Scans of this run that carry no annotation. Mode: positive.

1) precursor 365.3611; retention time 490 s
348.245 456
347.173 999
323.132 199
319.144 751
309.136 128
305.154 421
304.249 148
301.125 304
291.185 286
280.176 119
279.150 135
278.166 180
275.028 112
261.100 144
253.137 142
251.077 142
249.028 168
225.068 217

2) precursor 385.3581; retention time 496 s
368.217 181
367.220 999
350.210 110
349.242 459
339.231 196
337.202 131
321.243 196
291.169 96
267.165 94
257.124 110
249.147 95
231.103 200
215.154 192
213.144 159
203.119 94
201.183 135
185.122 126
163.117 94

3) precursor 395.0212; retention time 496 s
377.202 300
376.184 124
375.113 334
349.158 235
335.119 106
333.116 93
331.156 115
326.131 101
325.099 157
317.136 115
307.148 85
291.168 85
263.074 97
261.111 86
247.142 86
243.109 999
241.064 87
225.057 187

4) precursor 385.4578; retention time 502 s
368.251 177
367.229 999
350.213 130
349.218 589
339.228 241
337.221 136
321.255 229
253.106 92
231.057 157
217.140 141
215.193 198
213.127 210
203.088 120
201.080 201
163.095 105
159.106 112
149.118 106
147.066 95

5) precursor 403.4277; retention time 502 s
386.218 248
385.213 999
368.246 172
367.230 752
357.292 45
350.207 69
349.214 200
339.291 97
337.195 66
321.209 48
309.236 34
285.159 38
235.102 45
215.074 43
203.195 63
201.113 98
189.161 53
187.111 54

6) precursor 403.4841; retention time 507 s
386.222 243
385.250 999
368.252 163
367.233 640
350.251 53
349.194 188
339.268 78
337.233 73
321.263 50
319.193 45
307.187 42
291.210 45
215.163 45
203.115 45
201.173 67
199.169 43
189.197 41
187.131 78

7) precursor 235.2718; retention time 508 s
217.062 155
207.123 272
205.122 355
203.109 593
193.095 252
191.087 790
189.117 987
185.058 608
176.103 319
175.088 840
165.047 105
161.151 146
159.143 999
157.117 448
151.090 208
147.080 430
133.107 134
131.108 280

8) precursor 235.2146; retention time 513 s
207.052 369
206.110 99
205.041 999
203.056 355
193.081 207
191.080 558
189.122 546
185.042 303
178.944 113
176.105 259
175.062 482
161.119 133
159.026 514
157.061 207
151.115 124
147.096 241
139.039 88
131.136 131

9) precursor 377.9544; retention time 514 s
361.154 264
360.149 282
359.158 999
349.203 55
343.171 112
342.195 62
341.139 199
333.194 193
332.185 175
331.205 608
319.116 211
317.200 200
315.139 92
299.127 62
283.150 77
263.154 103
257.139 99
239.100 58

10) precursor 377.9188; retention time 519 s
361.134 67
360.156 209
359.162 999
349.199 49
342.187 65
341.180 192
333.202 119
332.185 134
331.180 490
320.142 83
319.153 185
317.155 124
315.151 131
301.164 52
299.147 73
283.166 76
279.144 94
241.162 47

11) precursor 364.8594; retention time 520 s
348.183 137
347.193 999
345.168 311
335.137 250
319.235 206
305.153 184
279.151 439
277.132 273
269.172 154
261.130 126
251.165 235
249.091 209
243.161 270
241.129 162
225.100 147
213.111 181
157.120 187
121.057 220

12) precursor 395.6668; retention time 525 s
379.127 88
378.164 231
377.163 999
361.139 86
359.196 283
353.157 150
349.187 97
341.162 82
335.143 116
333.237 92
331.175 285
309.129 392
291.178 86
255.116 135
243.128 466
239.079 84
225.112 394
199.045 121

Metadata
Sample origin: Fungi
MS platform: amaZon X
Preparation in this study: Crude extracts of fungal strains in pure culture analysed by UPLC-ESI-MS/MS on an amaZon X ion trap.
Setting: root endosphere isolate
Method: UPLC-ESI-MS/MS, amaZon X
Material: crude extract of pure fungal culture
Project: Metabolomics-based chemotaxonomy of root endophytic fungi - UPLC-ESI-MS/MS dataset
